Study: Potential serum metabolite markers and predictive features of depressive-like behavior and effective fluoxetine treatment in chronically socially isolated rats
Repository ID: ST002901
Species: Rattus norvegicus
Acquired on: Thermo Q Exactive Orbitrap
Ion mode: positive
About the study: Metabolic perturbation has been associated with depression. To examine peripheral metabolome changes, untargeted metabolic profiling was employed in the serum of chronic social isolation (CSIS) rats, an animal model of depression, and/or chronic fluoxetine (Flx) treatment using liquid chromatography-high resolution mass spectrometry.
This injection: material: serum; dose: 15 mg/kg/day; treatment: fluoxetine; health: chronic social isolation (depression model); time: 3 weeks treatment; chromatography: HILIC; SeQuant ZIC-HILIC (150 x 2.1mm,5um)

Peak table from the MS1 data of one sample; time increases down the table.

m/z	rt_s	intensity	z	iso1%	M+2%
287.1592	145	5.0e4	-	-	-
151.0961	145	4.6e4	-	-	-
387.1387	145	4.4e4	-	-	-
71.0127	145	4.1e4	-	-	-
129.1019	145	3.8e4	-	-	-
201.1018	145	3.7e4	-	-	-
356.3515	145	3.3e4	-	-	-
122.0842	145	3.2e4	-	-	-
294.2268	145	3.1e4	-	-	-
217.0966	145	2.9e4	-	-	-
287.1228	145	2.9e4	-	-	-
139.9876	145	2.7e4	-	-	-
168.1227	145	2.6e4	-	-	-
192.1016	145	2.0e4	-	-	-
116.0704	148	1.4e6	1	5	-
217.1179	148	1.2e6	1	9	-
261.1438	148	1.0e6	1	11	-
146.0809	148	8.5e5	-	-	-
198.0757	148	3.8e5	-	-	-
98.0598	148	3.5e5	-	-	-
126.0217	148	2.8e5	-	-	-
195.0761	148	2.3e5	-	-	-
112.0755	148	1.5e5	-	-	-
175.1074	148	8.9e4	-	-	-
157.0969	148	7.4e4	-	-	-
223.1438	148	6.6e4	-	-	-
169.0967	148	5.3e4	-	-	-
420.2214	148	2.1e4	-	-	-
110.0598	151	1.0e6	-	-	-
281.1487	151	5.0e5	-	-	-
167.0733	151	3.2e5	-	-	-
264.1434	151	3.1e5	1	13	-
96.0441	151	1.9e5	-	-	-
202.1070	151	9.7e4	-	-	-
226.1066	151	7.6e4	-	-	-
246.1328	151	6.1e4	-	-	-
100.0391	151	5.2e4	-	-	-
178.0859	151	3.5e4	-	-	-
124.0884	151	2.5e4	-	-	-
307.0738	155	5.2e5	-	-	-
88.0755	155	2.5e5	-	-	-
161.0918	155	2.3e5	-	-	-
162.0758	155	1.4e5	-	-	-
112.0503	155	1.3e5	-	-	-
229.1178	155	1.1e5	-	-	-
245.1125	155	1.0e5	-	-	-
608.3836	155	8.8e4	-	-	-
126.0660	155	8.7e4	-	-	-
627.5327	155	7.7e4	-	-	-
126.0547	155	7.6e4	-	-	-
242.0750	155	7.1e4	-	-	-
220.0813	155	6.8e4	-	-	-
304.1570	155	6.6e4	-	-	-
234.0790	155	5.6e4	-	-	-
158.1172	155	4.3e4	-	-	-
375.2455	155	3.1e4	-	-	-
149.0707	155	2.7e4	-	-	-
599.5016	155	2.2e4	-	-	-
251.1206	158	6.2e5	1	13	-
168.0765	158	2.0e5	-	-	-
140.0703	158	1.9e5	-	-	-
267.0968	158	1.5e5	-	-	-
340.1569	158	1.3e5	-	-	-
250.1279	158	1.2e5	-	-	-
498.2874	158	1.1e5	-	-	-
183.0762	158	9.4e4	-	-	-
626.4613	158	8.8e4	-	-	-
215.1022	158	6.3e4	-	-	-
85.0395	158	6.0e4	-	-	-
204.1226	158	6.0e4	-	-	-
480.2764	158	4.5e4	-	-	-
133.0758	158	3.7e4	-	-	-
260.1487	158	3.0e4	-	-	-
649.4747	161	1.0e6	1	47	-
132.0475	161	5.4e5	-	-	-
129.0655	161	5.4e5	-	-	-
108.0475	161	3.9e5	-	-	-
90.0370	161	3.4e5	-	-	-
373.1337	161	3.0e5	-	-	-
206.1018	161	2.5e5	-	-	-
210.1483	161	1.7e5	-	-	-
258.0787	161	1.1e5	-	-	-
601.2643	161	9.3e4	-	-	-
278.1224	161	9.2e4	-	-	-
188.0914	161	8.4e4	-	-	-
120.0806	161	5.2e4	-	-	-
212.1487	161	5.0e4	-	-	-
81.0472	161	4.1e4	-	-	-
127.0387	165	1.1e6	-	-	-
144.0652	165	6.6e5	-	-	-
402.1302	165	5.6e5	-	-	-
147.0550	165	5.4e5	-	-	-
598.4296	165	3.5e5	1	33	-
172.0399	165	2.9e5	-	-	-
104.0704	165	2.6e5	-	-	-
124.0755	165	2.2e5	-	-	-
244.1173	165	1.7e5	-	-	-
228.1952	165	1.7e5	-	-	-
150.0538	165	1.1e5	-	-	-
142.0860	165	1.0e5	-	-	-
